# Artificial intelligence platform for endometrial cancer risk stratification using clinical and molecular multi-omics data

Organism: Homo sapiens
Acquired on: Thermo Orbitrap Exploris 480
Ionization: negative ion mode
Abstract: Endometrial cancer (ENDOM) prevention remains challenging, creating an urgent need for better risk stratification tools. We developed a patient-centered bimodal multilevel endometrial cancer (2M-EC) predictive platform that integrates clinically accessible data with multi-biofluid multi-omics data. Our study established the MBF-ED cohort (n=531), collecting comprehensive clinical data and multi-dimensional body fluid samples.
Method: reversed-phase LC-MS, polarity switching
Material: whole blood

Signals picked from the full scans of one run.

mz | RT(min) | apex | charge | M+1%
390.239 | 7.30 | 9.8e5 | - | -
445.244 | 7.30 | 9.2e5 | - | -
480.167 | 7.30 | 6.6e5 | - | -
549.288 | 7.31 | 6.0e6 | 1 | 30
389.269 | 7.31 | 3.6e6 | 1 | 30
169.123 | 7.31 | 3.0e6 | - | -
738.419 | 7.31 | 2.7e6 | 1 | 41
760.401 | 7.31 | 2.1e6 | - | -
435.311 | 7.31 | 2.0e6 | 1 | 24
235.170 | 7.31 | 2.0e6 | - | -
377.269 | 7.33 | 5.4e6 | 1 | 21
352.101 | 7.33 | 5.1e6 | 1 | 15
245.116 | 7.33 | 5.1e6 | 1 | 19
371.108 | 7.33 | 4.2e6 | 1 | 18
281.176 | 7.33 | 3.5e6 | 1 | 24
557.236 | 7.33 | 3.5e6 | 1 | 30
374.083 | 7.33 | 2.9e6 | 1 | 15
601.200 | 7.33 | 2.3e6 | 1 | 35
579.218 | 7.33 | 2.2e6 | - | -
479.301 | 7.33 | 2.1e6 | 1 | 33
516.272 | 7.33 | 1.2e6 | - | -
251.201 | 7.33 | 1.2e6 | - | -
367.048 | 7.33 | 1.2e6 | - | -
325.082 | 7.33 | 1.1e6 | - | -
275.165 | 7.33 | 1.0e6 | - | -
453.111 | 7.33 | 9.4e5 | - | -
249.113 | 7.33 | 9.2e5 | - | -
209.191 | 7.33 | 9.1e5 | - | -
274.141 | 7.33 | 9.0e5 | 2 | 48
280.612 | 7.33 | 7.9e5 | - | -
427.216 | 7.34 | 7.4e6 | 1 | 29
528.263 | 7.34 | 6.4e6 | 1 | 35
321.147 | 7.34 | 5.5e6 | 1 | 18
473.289 | 7.34 | 2.8e6 | 1 | 25
191.108 | 7.34 | 1.4e6 | - | -
357.093 | 7.34 | 1.3e6 | - | -
347.064 | 7.34 | 9.4e5 | - | -
349.126 | 7.34 | 8.5e5 | - | -
313.202 | 7.34 | 7.3e5 | - | -
318.980 | 7.34 | 7.2e5 | - | -
334.660 | 7.34 | 6.2e5 | - | -
312.176 | 7.35 | 3.1e6 | 2 | 43
255.631 | 7.35 | 1.7e6 | 2 | 31
459.274 | 7.35 | 1.5e6 | - | -
175.113 | 7.35 | 1.0e6 | - | -
551.248 | 7.35 | 9.4e5 | - | -
485.238 | 7.35 | 8.4e5 | - | -
163.113 | 7.35 | 6.5e5 | - | -
453.231 | 7.35 | 6.1e5 | - | -
194.082 | 7.36 | 5.7e6 | 1 | 9
275.126 | 7.36 | 2.8e6 | 1 | 17
517.301 | 7.36 | 2.1e6 | 1 | 20
258.147 | 7.36 | 1.3e6 | - | -
249.149 | 7.37 | 4.4e6 | - | -
243.196 | 7.37 | 2.9e6 | 1 | 12
209.118 | 7.37 | 2.4e6 | 1 | 13
215.165 | 7.37 | 1.1e6 | - | -
401.200 | 7.38 | 1.8e6 | 1 | 26
453.301 | 7.38 | 1.7e6 | 1 | 31
611.379 | 7.39 | 3.0e6 | 1 | 32
345.164 | 7.39 | 2.0e6 | 2 | 40
459.296 | 7.39 | 1.4e6 | 1 | 27
285.126 | 7.39 | 1.1e6 | - | -
167.108 | 7.39 | 8.9e5 | - | -
411.275 | 7.39 | 7.4e5 | - | -
181.123 | 7.39 | 7.2e5 | - | -
243.647 | 7.39 | 7.0e5 | - | -
563.283 | 7.40 | 1.0e6 | 1 | 34
480.279 | 7.40 | 7.9e5 | - | -
300.254 | 7.40 | 7.9e5 | - | -
345.147 | 7.40 | 7.8e5 | - | -
201.095 | 7.40 | 6.9e5 | - | -
566.258 | 7.40 | 6.2e5 | - | -
431.316 | 7.41 | 6.9e6 | 1 | 31
598.372 | 7.43 | 4.0e6 | 1 | 29
524.335 | 7.43 | 2.7e6 | 1 | 28
469.880 | 7.43 | 2.1e6 | 1 | 20
467.882 | 7.43 | 1.3e6 | - | -
315.127 | 7.43 | 1.1e6 | 2 | 34
361.202 | 7.43 | 1.0e6 | - | -
484.198 | 7.43 | 7.5e5 | - | -
389.269 | 7.44 | 3.0e6 | 1 | 32
143.991 | 7.44 | 6.4e5 | - | -
288.619 | 7.45 | 4.8e6 | 2 | 31
121.029 | 7.45 | 2.9e6 | - | -
251.201 | 7.45 | 1.4e6 | 1 | 21
387.160 | 7.45 | 8.3e5 | - | -
530.309 | 7.46 | 4.4e6 | 1 | 33
533.284 | 7.46 | 2.1e6 | - | -
583.267 | 7.46 | 1.5e6 | 1 | 28
501.288 | 7.46 | 8.8e5 | - | -
516.294 | 7.46 | 8.6e5 | - | -
612.312 | 7.46 | 6.5e5 | - | -
580.292 | 7.47 | 2.3e6 | 1 | 32
376.199 | 7.47 | 1.7e6 | 2 | 38
454.152 | 7.47 | 1.3e6 | - | -
451.177 | 7.47 | 1.1e6 | 1 | 32
237.186 | 7.47 | 7.5e5 | - | -
506.265 | 7.47 | 6.5e5 | - | -
313.238 | 7.48 | 5.9e6 | 1 | 20
